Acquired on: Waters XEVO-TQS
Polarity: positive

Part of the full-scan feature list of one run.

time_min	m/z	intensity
8.29	301.220	4.2e6
8.29	121.430	3.9e6
8.30	149.848	3.9e6
8.32	95.444	4.6e6
8.32	145.048	4.0e6
8.34	282.531	3.9e6
8.35	143.127	4.2e6
8.35	163.417	3.9e6
8.35	227.038	3.9e6
8.37	123.734	3.9e6
8.37	115.861	3.9e6
8.40	301.092	6.5e6
8.40	282.787	5.1e6
8.40	118.165	4.2e6
8.42	181.275	4.0e6
8.45	143.832	4.5e6
8.45	161.561	4.2e6
8.45	98.132	4.2e6
8.45	144.664	4.0e6
8.45	144.920	3.8e6
8.47	97.940	5.1e6
8.47	226.846	4.5e6
8.47	123.862	4.2e6
8.50	124.054	4.6e6
8.50	161.625	4.5e6
8.52	142.999	4.4e6
8.52	143.063	4.2e6
8.54	160.409	4.8e6
8.56	128.022	4.8e6
8.56	283.107	4.1e6
8.57	141.399	3.9e6
8.59	95.444	4.1e6
8.66	219.038	3.9e6
8.71	123.670	4.5e6
8.71	162.201	4.4e6
8.72	282.979	4.5e6
8.74	60.625	3.9e6
8.76	149.656	4.0e6
8.76	164.185	4.0e6
8.76	115.733	3.9e6
8.77	142.551	3.8e6
8.79	161.369	3.8e6
8.81	144.856	4.6e6
8.81	117.781	4.0e6
8.82	150.040	4.3e6
8.82	163.481	4.0e6
8.82	162.393	3.9e6
8.87	199.452	4.1e6
8.91	96.276	3.9e6
8.92	97.684	4.0e6
8.94	117.461	5.0e6
8.94	123.862	4.1e6
9.01	96.468	4.0e6
9.01	144.600	3.8e6
9.04	128.086	4.1e6
9.04	300.452	3.9e6
9.04	144.728	3.9e6
9.07	180.378	4.3e6
9.09	149.912	4.1e6
9.11	177.306	4.9e6
9.16	118.037	4.6e6
9.16	118.101	4.2e6
9.16	127.638	4.0e6
9.16	143.191	3.8e6
9.17	144.920	4.4e6
9.19	283.171	4.5e6
9.21	140.375	4.4e6
9.21	283.235	4.0e6
9.21	111.317	3.8e6
9.24	226.846	3.9e6
9.31	283.171	4.1e6
9.34	123.862	4.2e6
9.34	144.984	3.9e6
9.36	162.201	4.4e6
9.37	282.659	5.0e6
9.37	164.377	4.3e6
9.39	200.156	4.8e6
9.39	144.024	4.1e6
9.39	124.054	3.9e6
9.41	129.878	4.6e6
9.41	144.856	4.1e6
9.44	227.166	3.8e6
9.46	161.497	4.2e6
9.46	143.063	3.8e6
9.47	226.782	3.8e6
9.51	300.452	5.0e6
9.54	145.048	4.1e6
9.56	149.976	4.1e6
9.57	60.561	4.0e6
9.61	117.653	3.9e6
9.64	144.728	4.1e6
9.66	128.278	4.6e6
9.66	143.127	4.3e6
9.66	198.876	4.2e6
9.71	143.960	4.1e6
9.72	300.452	4.0e6
9.74	218.782	4.0e6
9.74	143.639	3.8e6
9.79	163.353	3.9e6
9.82	118.037	4.4e6
